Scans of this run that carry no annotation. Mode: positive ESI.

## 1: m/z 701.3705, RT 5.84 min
(124.9977 5)
(184.0731 100)
(683.5630 12)

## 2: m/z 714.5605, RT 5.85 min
(184.0741 17)
(502.5113 2)
(520.5104 2)
(542.4980 15)
(573.4896 100)
(666.4853 14)
(703.5735 41)
(704.5880 4)

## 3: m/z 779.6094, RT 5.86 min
(146.9802 6)
(184.0733 44)
(574.4955 12)
(595.4650 5)
(596.4746 42)
(719.4665 9)
(720.4655 51)
(743.4510 4)
(756.5540 5)
(779.6030 100)

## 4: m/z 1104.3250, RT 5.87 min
(184.0737 15)
(542.4783 3)
(542.5021 2)
(666.4794 19)
(703.5732 68)
(703.6078 4)
(703.6191 4)
(704.5872 11)
(725.5504 100)
(726.5580 15)
(743.4879 4)
(753.0493 5)
(780.5270 11)
(780.5575 3)
(802.5223 13)
(802.5502 8)
(1104.3354 91)

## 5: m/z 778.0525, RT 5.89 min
(184.0730 96)
(185.0720 12)
(573.4949 9)
(595.4705 48)
(595.4907 7)
(719.4708 100)
(725.5538 22)
(726.5545 22)
(756.5328 11)
(756.5629 23)
(757.5796 23)

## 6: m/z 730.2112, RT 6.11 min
(124.9993 3)
(184.0728 100)
(185.0764 7)

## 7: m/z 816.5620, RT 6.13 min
(184.0730 39)
(185.0776 2)
(733.5628 3)
(758.5692 100)
(804.5383 5)
(806.5703 28)
(807.5732 45)
(808.5841 43)
(809.5822 17)
(810.5933 3)

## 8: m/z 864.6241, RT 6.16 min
(184.0731 12)
(806.5709 100)
(864.6285 16)

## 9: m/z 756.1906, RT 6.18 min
(124.9992 3)
(184.0735 100)
(185.0786 4)

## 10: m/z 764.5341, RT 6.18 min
(184.0734 8)
(579.5372 56)
(623.5060 85)
(764.5392 100)

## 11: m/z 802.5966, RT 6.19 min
(86.0957 1)
(125.0014 1)
(184.0732 18)
(478.3282 2)
(479.3279 2)
(502.3141 1)
(526.3352 3)
(527.3329 2)
(772.5015 1)
(782.5756 21)
(784.5663 1)
(802.5966 100)

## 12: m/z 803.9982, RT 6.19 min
(124.9961 2)
(146.9818 3)
(184.0736 28)
(185.0773 4)
(489.2379 5)
(599.5047 8)
(621.4845 84)
(745.4801 100)
(758.5693 14)
(782.5720 42)
(783.5649 27)
(784.5534 7)
(784.5737 9)
(784.6132 3)
(802.0110 3)

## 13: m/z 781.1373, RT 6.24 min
(146.9817 21)
(184.0734 100)
(502.3295 6)
(575.4914 9)
(575.5098 10)
(576.5125 8)
(597.4896 78)
(598.4901 61)
(621.4808 10)
(721.4771 69)
(722.4879 90)
(758.5670 80)
(759.5742 20)
(760.5484 6)
(760.5758 19)

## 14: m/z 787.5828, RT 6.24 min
(125.0015 1)
(184.0732 13)
(185.0774 5)
(186.0784 4)
(646.4971 1)
(758.5710 2)
(782.5475 1)
(782.5801 1)
(787.5931 100)

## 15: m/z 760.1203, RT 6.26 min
(86.0980 2)
(125.0006 6)
(184.0740 100)
(185.0771 23)
(186.0776 2)

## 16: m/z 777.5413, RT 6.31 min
(86.0950 1)
(162.9445 1)
(184.0723 2)
(185.0720 1)
(319.1924 1)
(419.2555 1)
(443.2645 2)
(478.2531 1)
(478.3285 16)
(479.3362 1)
(490.2921 1)
(502.3292 18)
(502.3598 1)
(503.3417 2)
(518.2824 1)
(521.3049 1)
(575.5032 9)
(576.5156 2)
(605.5492 3)
(649.4178 3)
(649.4497 2)
(649.9159 3)
(664.2578 1)
(664.2943 1)
(718.4886 1)
(737.4553 4)
(758.5536 1)
(758.5759 3)
(777.5433 100)

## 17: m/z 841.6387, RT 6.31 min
(184.0732 14)
(656.5712 4)
(758.5687 100)
(783.5742 18)

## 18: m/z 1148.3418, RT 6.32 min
(184.0728 7)
(597.4873 3)
(721.4781 5)
(758.5687 67)
(759.5670 5)
(759.5916 2)
(780.5528 100)
(781.5590 12)
(1148.3374 42)

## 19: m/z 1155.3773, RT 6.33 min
(184.0716 11)
(758.5704 100)
(759.5732 91)
(760.5779 25)

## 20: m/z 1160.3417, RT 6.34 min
(184.0708 9)
(597.5042 5)
(621.4993 3)
(721.4761 13)
(722.4741 3)
(745.4660 5)
(745.4930 3)
(758.5701 61)
(759.5398 5)
(759.5959 4)
(780.5526 100)
(781.5529 52)
(782.5679 38)
(783.5607 9)
(804.5505 45)
(805.5629 4)
(808.5958 3)
(1036.7863 3)
(1160.3307 90)

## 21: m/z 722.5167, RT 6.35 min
(184.0741 14)
(185.0753 8)
(359.2577 14)
(362.2378 4)
(364.2618 13)
(581.4874 14)
(722.5181 100)

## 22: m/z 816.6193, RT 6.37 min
(184.0736 21)
(675.5358 2)
(758.5706 100)
(808.5855 5)

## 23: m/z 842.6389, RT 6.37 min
(184.0739 15)
(759.5772 8)
(784.5842 100)
(842.6295 49)

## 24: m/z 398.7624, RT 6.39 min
(57.0783 5)
(118.9166 7)
(163.0147 23)
(295.1877 17)
(319.1911 100)
(319.2050 18)

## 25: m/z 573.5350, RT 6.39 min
(123.1141 1)
(434.3997 14)
(500.4334 4)
(573.5339 100)

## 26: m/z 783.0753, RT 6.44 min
(124.9991 3)
(184.0735 100)
(185.0757 3)
(780.5538 2)

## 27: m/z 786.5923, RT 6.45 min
(124.9998 1)
(184.0733 28)
(185.0763 10)
(186.0775 4)
(784.0818 1)
(786.5916 100)

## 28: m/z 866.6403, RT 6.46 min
(184.0722 14)
(783.5707 2)
(808.5854 100)
(866.6406 14)

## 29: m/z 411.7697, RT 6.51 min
(319.1840 21)
(319.2092 21)
(321.2145 7)
(345.2072 100)
(411.7755 62)

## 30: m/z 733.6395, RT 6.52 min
(124.9999 4)
(184.0737 100)
(185.0767 29)
(186.0779 12)
(715.6060 4)

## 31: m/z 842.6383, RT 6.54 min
(184.0726 13)
(784.5853 100)
(842.6379 21)

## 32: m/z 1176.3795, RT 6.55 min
(184.0730 14)
(753.5696 13)
(758.5571 4)
(760.5671 6)
(760.5982 2)
(761.5950 2)
(766.5616 2)
(766.5850 2)
(767.5769 17)
(768.5891 3)
(773.5916 6)
(780.5601 6)
(782.5721 8)
(784.5783 100)
(785.5846 33)
(797.5784 3)
(807.5707 3)
(808.6115 18)
(809.5794 2)
(814.5749 6)

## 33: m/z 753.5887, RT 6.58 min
(336.3224 1)
(570.5233 19)
(610.5261 1)
(612.5365 2)
(692.3085 1)
(694.5146 26)
(753.5850 100)

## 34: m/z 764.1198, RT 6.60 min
(86.1018 2)
(146.9833 3)
(184.0739 66)
(185.0769 28)
(186.0772 23)
(187.0867 5)
(327.2847 2)
(340.2960 3)
(559.5048 5)
(579.5356 100)
(581.4703 3)
(581.4924 6)
(623.5005 4)
(705.4565 3)
(705.4882 19)
(710.4871 4)
(734.5695 3)
(742.5906 2)
(756.5596 2)

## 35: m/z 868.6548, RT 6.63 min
(184.0736 16)
(767.5855 2)
(768.5886 3)
(785.5936 6)
(810.6036 100)
(868.6558 27)

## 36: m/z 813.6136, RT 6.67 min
(184.0741 12)
(185.0766 5)
(186.0790 3)
(187.0801 1)
(628.5375 1)
(813.6124 100)

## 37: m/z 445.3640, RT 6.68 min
(139.0786 66)
(165.0925 14)
(289.2946 57)
(315.1862 40)
(316.1818 100)
(319.2334 40)
(403.3581 23)
(428.3291 91)

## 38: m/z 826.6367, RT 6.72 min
(184.0732 26)
(627.5362 4)
(766.6049 2)
(768.5912 100)
(808.5790 12)
(826.6323 44)

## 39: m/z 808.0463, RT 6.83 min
(124.9977 5)
(184.0734 100)
(185.0738 13)
(478.3378 2)
(603.5356 4)
(625.5016 6)
(625.5463 3)
(749.5137 13)
(783.6144 5)
(786.6024 36)
(787.6069 52)
(788.5911 5)
(788.6170 8)

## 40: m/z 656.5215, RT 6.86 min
(117.0701 5)
(129.0746 3)
(143.0843 4)
(165.1689 1)
(201.1651 5)
(267.2096 6)
(285.2304 6)
(335.2635 25)
(337.2731 64)
(359.2383 2)
(591.3685 6)
(591.3856 3)
(621.4516 6)
(621.4817 32)
(621.4956 17)
(621.5079 3)
(639.5023 53)
(656.5288 100)

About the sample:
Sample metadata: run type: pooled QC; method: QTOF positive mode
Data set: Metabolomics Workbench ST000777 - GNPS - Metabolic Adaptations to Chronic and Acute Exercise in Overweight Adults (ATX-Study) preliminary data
